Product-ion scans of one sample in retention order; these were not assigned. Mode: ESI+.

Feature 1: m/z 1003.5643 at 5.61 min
```text
(475.2489,8)
(493.2608,26)
(494.2621,3)
(533.2918,20)
(534.2942,3)
(551.3018,31)
(552.3053,5)
(591.3279,5)
(609.3402,6)
(1003.5623,100)
```

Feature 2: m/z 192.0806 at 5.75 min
```text
(160.0754,1)
(164.0795,1)
(169.0645,25)
(192.0802,100)
```

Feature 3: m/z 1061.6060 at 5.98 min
```text
(183.8380,2)
(493.2596,20)
(494.2660,4)
(533.2910,17)
(551.3018,36)
(552.3046,6)
(591.3321,11)
(609.3449,13)
(610.3455,5)
(1061.6030,100)
```

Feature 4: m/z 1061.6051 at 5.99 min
```text
(475.2505,5)
(493.2628,12)
(533.2906,13)
(551.3015,31)
(552.3066,8)
(591.3312,12)
(609.3423,15)
(1061.6035,100)
```

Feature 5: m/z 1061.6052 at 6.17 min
```text
(475.2489,10)
(493.2603,18)
(533.2908,23)
(551.3022,56)
(552.2997,6)
(591.3297,13)
(609.3445,39)
(610.3408,8)
(667.3813,10)
(1061.6033,100)
```

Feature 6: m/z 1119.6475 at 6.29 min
```text
(493.2606,9)
(533.2901,10)
(551.3010,29)
(591.3347,13)
(609.3403,20)
(649.3770,7)
(667.3852,4)
(1014.0917,3)
(1113.8539,5)
(1119.6447,100)
```

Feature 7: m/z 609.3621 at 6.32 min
```text
(359.1959,41)
(484.2796,100)
```

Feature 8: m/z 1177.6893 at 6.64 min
```text
(533.2948,10)
(551.3027,33)
(552.3040,7)
(591.3362,21)
(609.3431,37)
(610.3468,11)
(649.3682,14)
(667.3790,14)
(948.5020,7)
(1177.6877,100)
```

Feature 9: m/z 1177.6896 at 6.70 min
```text
(533.2863,12)
(551.3015,35)
(552.3019,9)
(591.3245,12)
(609.3430,42)
(610.3358,12)
(649.3651,13)
(650.3723,7)
(667.3813,17)
(1177.6863,100)
```

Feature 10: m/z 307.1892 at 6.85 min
```text
(185.1361,6)
(243.1749,4)
(247.1318,6)
(247.1683,5)
(261.1473,4)
(261.1851,6)
(271.1688,7)
(289.1429,6)
(289.1794,16)
(307.1873,100)
```

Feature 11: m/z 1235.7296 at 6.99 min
```text
(157.9101,8)
(395.0946,9)
(551.2972,20)
(591.3253,15)
(609.3443,38)
(649.3663,16)
(667.3882,24)
(668.3886,9)
(725.4149,15)
(1235.7223,100)
```

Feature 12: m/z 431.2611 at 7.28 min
```text
(431.2608,100)
```

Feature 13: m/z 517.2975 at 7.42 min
```text
(85.0995,8)
(86.1029,2)
(89.0579,21)
(89.0635,3)
(90.0613,4)
(133.0836,14)
(134.0889,4)
(177.1120,3)
(445.2764,54)
(517.2974,100)
```

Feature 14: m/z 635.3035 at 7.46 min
```text
(515.3519,3)
(635.2944,100)
```

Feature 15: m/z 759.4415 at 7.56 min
```text
(582.5187,3)
(681.4045,9)
(699.4183,36)
(741.4313,25)
(759.4412,100)
```

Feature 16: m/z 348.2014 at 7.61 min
```text
(113.0593,100)
```

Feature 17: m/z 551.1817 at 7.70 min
```text
(65.9015,63)
(82.0494,76)
(119.8943,62)
(197.9110,64)
(229.1841,100)
(237.8285,66)
(329.8910,63)
(353.3056,100)
(491.2623,73)
(530.9446,70)
```

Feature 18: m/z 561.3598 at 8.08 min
```text
(561.3610,100)
```

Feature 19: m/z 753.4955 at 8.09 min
```text
(753.4951,100)
```

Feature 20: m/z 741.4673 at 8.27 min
```text
(154.8403,1)
(393.8201,1)
(663.4279,2)
(664.4296,1)
(677.3027,1)
(681.4460,17)
(682.4524,5)
(723.4518,2)
(724.4428,1)
(741.4676,100)
```

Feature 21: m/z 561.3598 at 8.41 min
```text
(461.2712,3)
(462.2742,1)
(561.3601,100)
```

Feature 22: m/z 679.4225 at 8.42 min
```text
(54.9862,1)
(168.1014,1)
(194.9678,1)
(261.0974,1)
(483.1700,1)
(522.4028,1)
(621.4153,3)
(622.4143,1)
(661.4041,1)
(679.4229,100)
```

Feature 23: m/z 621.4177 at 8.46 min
```text
(620.4086,11)
(621.4180,100)
```

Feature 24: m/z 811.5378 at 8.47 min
```text
(811.5367,100)
```

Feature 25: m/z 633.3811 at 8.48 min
```text
(561.3594,33)
(562.3630,12)
(633.3803,100)
```

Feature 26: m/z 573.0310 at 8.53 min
```text
(98.9838,3)
(124.9995,84)
(143.0101,5)
(169.0257,100)
(201.0074,5)
(245.0335,13)
(247.0306,5)
(267.0025,32)
(343.0102,16)
(345.0076,5)
```

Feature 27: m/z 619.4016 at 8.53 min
```text
(619.4014,100)
```

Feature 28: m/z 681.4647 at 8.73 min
```text
(680.4616,14)
(681.4646,100)
```

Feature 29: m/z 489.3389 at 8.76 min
```text
(488.3267,30)
(489.3392,100)
```

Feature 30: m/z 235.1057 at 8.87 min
```text
(111.0534,22)
(151.0389,56)
(152.0422,3)
(235.1060,100)
```

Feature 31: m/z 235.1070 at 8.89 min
```text
(111.0534,18)
(151.0389,45)
(235.1059,100)
```

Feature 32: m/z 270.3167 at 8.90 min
```text
(243.1739,1)
(254.1118,1)
(270.3152,100)
```

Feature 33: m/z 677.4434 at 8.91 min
```text
(677.4433,100)
```

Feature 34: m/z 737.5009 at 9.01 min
```text
(737.5003,100)
(737.6127,3)
```

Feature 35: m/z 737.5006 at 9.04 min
```text
(737.5000,100)
(737.6130,4)
(737.6626,3)
```

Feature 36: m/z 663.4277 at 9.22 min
```text
(663.4280,100)
```

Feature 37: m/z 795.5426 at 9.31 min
```text
(795.5428,100)
(795.6691,4)
(795.7251,3)
```

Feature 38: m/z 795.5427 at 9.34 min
```text
(795.5418,100)
```

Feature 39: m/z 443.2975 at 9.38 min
```text
(189.0158,32)
(315.1182,30)
(317.1364,100)
```

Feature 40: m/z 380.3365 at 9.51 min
```text
(85.0648,5)
(89.0594,9)
(119.0233,6)
(121.1007,5)
(135.1169,5)
(145.1009,8)
(186.1333,5)
(324.2978,5)
(362.2136,8)
(380.3316,100)
```

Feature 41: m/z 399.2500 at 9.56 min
```text
(199.0723,100)
```

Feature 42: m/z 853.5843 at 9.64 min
```text
(853.5836,100)
```

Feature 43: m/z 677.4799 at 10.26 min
```text
(677.4789,100)
```

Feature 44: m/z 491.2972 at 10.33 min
```text
(365.1560,1)
(491.2967,100)
```

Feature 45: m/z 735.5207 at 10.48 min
```text
(735.5203,100)
(735.6834,3)
```

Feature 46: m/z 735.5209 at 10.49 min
```text
(735.5214,100)
```

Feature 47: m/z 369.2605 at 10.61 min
```text
(369.2604,100)
(369.2963,13)
```

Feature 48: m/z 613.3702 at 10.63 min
```text
(487.2625,1)
(516.3296,1)
(595.3559,1)
(613.3698,100)
```

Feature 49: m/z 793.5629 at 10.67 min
```text
(793.5627,100)
```

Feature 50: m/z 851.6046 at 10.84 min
```text
(181.1345,1)
(851.6043,100)
```

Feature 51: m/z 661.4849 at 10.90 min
```text
(661.4844,100)
```

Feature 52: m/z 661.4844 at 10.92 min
```text
(661.4843,100)
```

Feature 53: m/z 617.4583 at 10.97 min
```text
(617.4580,100)
```

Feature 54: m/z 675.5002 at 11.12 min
```text
(675.5001,100)
```

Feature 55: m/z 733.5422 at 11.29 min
```text
(733.5426,100)
```

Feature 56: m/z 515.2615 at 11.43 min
```text
(142.9382,1)
(395.3122,2)
(396.3166,1)
(515.2615,100)
```

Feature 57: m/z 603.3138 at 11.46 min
```text
(483.3644,3)
(484.3665,1)
(523.3568,1)
(603.3134,100)
```

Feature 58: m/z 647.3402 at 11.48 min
```text
(527.3914,3)
(528.3945,1)
(567.3837,1)
(647.3403,100)
```

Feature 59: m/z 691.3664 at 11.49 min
```text
(571.4172,3)
(572.4189,1)
(691.3661,100)
```

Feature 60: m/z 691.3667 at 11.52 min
```text
(571.4171,3)
(572.4185,1)
(691.3658,100)
```

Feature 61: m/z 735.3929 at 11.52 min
```text
(615.4427,2)
(616.4460,1)
(735.3919,100)
```

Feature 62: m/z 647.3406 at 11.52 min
```text
(527.3911,3)
(528.3947,1)
(647.3402,100)
```

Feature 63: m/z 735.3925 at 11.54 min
```text
(615.4431,2)
(616.4454,1)
(735.3925,100)
```

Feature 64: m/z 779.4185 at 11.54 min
```text
(659.4680,2)
(660.4741,1)
(779.4182,100)
```

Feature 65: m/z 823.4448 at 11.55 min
```text
(703.4913,2)
(704.4952,1)
(821.5937,7)
(823.4426,100)
```

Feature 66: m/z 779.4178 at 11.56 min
```text
(659.4687,2)
(660.4736,1)
(777.5669,3)
(779.4177,100)
```

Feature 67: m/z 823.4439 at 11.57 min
```text
(703.4948,2)
(704.4886,1)
(823.4426,100)
```

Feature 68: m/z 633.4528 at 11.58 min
```text
(633.3280,11)
(633.4544,100)
```

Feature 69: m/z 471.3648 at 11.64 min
```text
(470.3949,1)
(471.2372,16)
(471.3654,100)
```

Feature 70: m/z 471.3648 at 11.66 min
```text
(142.9381,1)
(471.3654,100)
```

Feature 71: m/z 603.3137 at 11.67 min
```text
(483.3639,3)
(484.3638,1)
(523.3571,1)
(603.3140,100)
```

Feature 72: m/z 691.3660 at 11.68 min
```text
(571.4174,3)
(572.4194,1)
(691.3661,100)
```

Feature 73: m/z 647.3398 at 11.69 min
```text
(527.3894,3)
(528.3956,1)
(647.3337,100)
```

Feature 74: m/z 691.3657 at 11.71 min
```text
(571.4157,3)
(572.4211,1)
(691.3567,100)
```

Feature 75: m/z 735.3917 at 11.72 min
```text
(615.4453,2)
(616.4471,2)
(735.3936,100)
```

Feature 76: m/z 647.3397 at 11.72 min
```text
(527.3900,4)
(528.3970,1)
(567.3798,1)
(647.3397,100)
```

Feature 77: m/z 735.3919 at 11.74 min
```text
(615.4406,2)
(616.4445,1)
(735.3927,100)
```

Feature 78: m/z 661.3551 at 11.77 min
```text
(541.4041,3)
(542.4119,2)
(661.3552,100)
```

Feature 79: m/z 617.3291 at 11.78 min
```text
(497.3790,3)
(498.3795,1)
(537.3704,1)
(617.3290,100)
```

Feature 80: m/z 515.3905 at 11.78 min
```text
(514.3724,1)
(515.2702,12)
(515.3899,100)
```

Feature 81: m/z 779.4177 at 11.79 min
```text
(223.8822,1)
(659.4656,1)
(660.4668,1)
(779.4182,100)
```

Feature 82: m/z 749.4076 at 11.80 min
```text
(120.8561,1)
(182.8396,1)
(188.2362,1)
(629.4623,3)
(630.4615,3)
(631.4669,1)
(747.5203,1)
(749.4069,100)
```

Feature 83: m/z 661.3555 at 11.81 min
```text
(541.4048,4)
(542.4056,1)
(581.3902,1)
(661.3552,100)
```

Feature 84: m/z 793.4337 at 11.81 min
```text
(387.7178,1)
(541.3920,1)
(673.4828,3)
(674.4826,1)
(793.4332,100)
```

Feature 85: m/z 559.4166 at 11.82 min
```text
(439.3397,1)
(559.4172,100)
```

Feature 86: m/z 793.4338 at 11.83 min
```text
(283.2646,1)
(673.4749,2)
(674.4816,1)
(793.4327,100)
```

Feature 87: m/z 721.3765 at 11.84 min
```text
(112.9162,1)
(325.6638,1)
(341.2630,1)
(397.2739,6)
(398.2763,1)
(476.4322,1)
(601.4285,4)
(602.4298,2)
(721.3662,100)
```

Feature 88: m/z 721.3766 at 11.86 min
```text
(397.2733,11)
(398.2745,2)
(601.4243,2)
(721.3679,100)
```

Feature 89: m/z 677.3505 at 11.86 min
```text
(341.2654,1)
(352.8736,1)
(492.9019,1)
(557.4003,3)
(558.4044,1)
(677.3428,100)
```

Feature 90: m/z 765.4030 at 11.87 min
```text
(217.7765,1)
(280.8993,1)
(341.2654,1)
(420.9609,1)
(507.5696,1)
(525.4155,1)
(589.0901,1)
(632.8754,1)
(645.4490,2)
(765.4023,100)
```

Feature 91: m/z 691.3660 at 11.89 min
```text
(225.1102,1)
(309.2804,1)
(435.2314,1)
(489.3528,1)
(519.3618,1)
(571.4166,2)
(572.4189,1)
(691.3607,100)
```

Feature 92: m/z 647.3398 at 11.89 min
```text
(341.2660,1)
(527.3910,3)
(528.3902,1)
(567.3788,1)
(647.3397,100)
```

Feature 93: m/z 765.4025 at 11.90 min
```text
(64.0835,1)
(341.2672,1)
(385.2903,1)
(450.8482,1)
(520.6979,1)
(552.9745,1)
(645.4524,3)
(677.4545,1)
(722.8459,1)
(765.4024,100)
```

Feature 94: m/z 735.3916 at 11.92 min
```text
(615.4426,2)
(616.4357,1)
(735.3916,100)
```

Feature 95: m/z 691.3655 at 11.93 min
```text
(309.2779,1)
(571.4160,3)
(572.4167,1)
(691.3655,100)
```

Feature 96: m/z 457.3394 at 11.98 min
```text
(120.9656,77)
(233.0905,100)
(251.1012,14)
(274.1167,5)
(345.2151,69)
(363.2259,7)
(399.1931,4)
```

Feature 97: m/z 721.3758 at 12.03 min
```text
(318.7284,1)
(341.2647,1)
(397.2729,12)
(601.4249,3)
(602.4323,1)
(672.1972,1)
(674.0046,1)
(698.7739,1)
(715.1163,1)
(721.3694,100)
```

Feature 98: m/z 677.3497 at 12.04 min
```text
(136.9748,1)
(137.9692,1)
(158.1959,1)
(303.1278,1)
(330.2191,1)
(341.2639,1)
(385.2905,1)
(557.3991,3)
(558.4006,1)
(677.3418,100)
```

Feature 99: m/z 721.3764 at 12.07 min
```text
(263.1993,1)
(281.2110,2)
(341.2683,1)
(347.2930,1)
(397.2740,14)
(398.2783,1)
(519.3593,1)
(601.4276,3)
(656.8033,1)
(721.3708,100)
```

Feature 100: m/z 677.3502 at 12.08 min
```text
(70.0972,1)
(102.8780,1)
(160.8776,1)
(211.0939,1)
(297.2383,1)
(556.4180,1)
(557.3992,3)
(571.2866,1)
(673.8663,1)
(677.3414,100)
```

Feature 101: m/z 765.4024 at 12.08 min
```text
(177.9684,1)
(258.8397,1)
(341.2682,1)
(348.3000,1)
(575.4993,1)
(589.4080,1)
(638.4393,1)
(645.4510,2)
(741.1494,1)
(765.4022,100)
```

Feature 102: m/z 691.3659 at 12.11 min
```text
(179.1298,1)
(496.4211,1)
(571.4172,3)
(691.3649,100)
```

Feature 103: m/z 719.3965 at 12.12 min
```text
(91.9584,1)
(116.8955,1)
(215.1784,1)
(274.7569,1)
(372.6738,1)
(468.9081,1)
(519.3613,1)
(599.4398,2)
(601.4202,1)
(719.3961,100)
```

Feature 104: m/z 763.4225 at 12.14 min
```text
(385.2895,1)
(643.4816,2)
(763.4214,100)
```

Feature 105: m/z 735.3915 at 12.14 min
```text
(156.0933,1)
(167.9216,1)
(244.2650,1)
(263.1538,1)
(341.2639,1)
(451.2672,1)
(615.4460,3)
(616.4362,1)
(624.6116,1)
(735.3907,100)
```

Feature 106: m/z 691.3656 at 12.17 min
```text
(152.0191,1)
(165.0265,1)
(167.8942,1)
(302.0077,1)
(341.2647,1)
(360.2048,1)
(401.9775,1)
(431.4800,1)
(571.4156,3)
(691.3654,100)
```

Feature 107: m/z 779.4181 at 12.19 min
```text
(77.0338,2)
(80.9479,1)
(105.9847,1)
(140.9828,1)
(141.8499,1)
(433.0084,1)
(433.4033,1)
(470.0753,1)
(659.4645,1)
(779.4166,100)
```

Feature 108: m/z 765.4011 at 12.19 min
```text
(171.9891,1)
(183.8853,1)
(271.1259,1)
(341.2646,1)
(366.2083,1)
(413.6983,1)
(470.9410,1)
(543.3927,1)
(638.6071,1)
(765.4042,100)
```

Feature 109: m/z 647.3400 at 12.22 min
```text
(289.0903,1)
(335.2527,2)
(341.2685,1)
(479.5010,1)
(527.3905,3)
(558.1774,1)
(567.3787,1)
(570.7018,1)
(605.2040,1)
(647.3323,100)
```

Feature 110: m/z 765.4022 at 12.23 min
```text
(103.9556,2)
(341.2673,1)
(556.1301,1)
(584.2410,1)
(621.5264,1)
(645.4481,3)
(656.5680,1)
(665.4547,1)
(705.5317,1)
(765.4030,100)
```

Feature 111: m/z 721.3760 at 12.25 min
```text
(91.1074,17)
(211.0931,17)
(302.1593,17)
(397.2726,100)
(498.5255,17)
(549.1880,17)
(578.1745,23)
(595.4224,18)
(601.4236,27)
(652.8810,24)
```

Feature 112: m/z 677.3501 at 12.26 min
```text
(76.9476,1)
(204.0813,1)
(339.0510,1)
(346.4132,1)
(391.1974,1)
(447.1025,1)
(557.3991,3)
(560.8060,1)
(650.6130,1)
(677.3427,100)
```

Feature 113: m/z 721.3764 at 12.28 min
```text
(69.0968,1)
(195.9426,1)
(252.1317,1)
(252.9891,1)
(397.2740,8)
(466.4558,1)
(479.6953,1)
(598.6270,1)
(601.4250,2)
(721.3682,100)
```

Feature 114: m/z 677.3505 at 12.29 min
```text
(359.1408,2)
(415.2014,6)
(495.2639,2)
(509.2432,2)
(547.2905,2)
(557.3974,3)
(565.3058,6)
(603.3545,2)
(659.4175,1)
(677.3436,100)
```

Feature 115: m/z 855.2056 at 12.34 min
```text
(105.0661,4)
(180.1016,4)
(257.3214,4)
(279.8832,4)
(369.1219,4)
(370.4464,4)
(441.0396,4)
(701.2678,6)
(711.4630,6)
(855.2043,100)
```

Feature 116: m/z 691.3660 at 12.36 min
```text
(211.7984,1)
(247.8772,1)
(283.2628,6)
(284.2672,2)
(311.2932,2)
(331.1797,1)
(370.6942,1)
(571.4130,3)
(650.5007,1)
(691.3661,100)
```

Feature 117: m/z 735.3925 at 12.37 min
```text
(61.0627,1)
(67.9555,1)
(125.1064,1)
(326.9872,1)
(337.0927,1)
(341.2645,1)
(527.0811,1)
(615.4356,2)
(646.8417,1)
(735.3914,100)
```

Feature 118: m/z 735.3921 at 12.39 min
```text
(57.0210,1)
(113.9548,1)
(115.9978,1)
(150.1334,1)
(165.8485,1)
(308.2545,1)
(557.7620,2)
(690.3240,1)
(735.3909,100)
```

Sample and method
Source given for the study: environmental samples
MS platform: LTQ Orbitrap Elite
Latitude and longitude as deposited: 32.54 N, 117.12 W
Method: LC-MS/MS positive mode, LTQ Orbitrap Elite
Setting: coastal air
Site: Border Field
Material: aerosol
Study: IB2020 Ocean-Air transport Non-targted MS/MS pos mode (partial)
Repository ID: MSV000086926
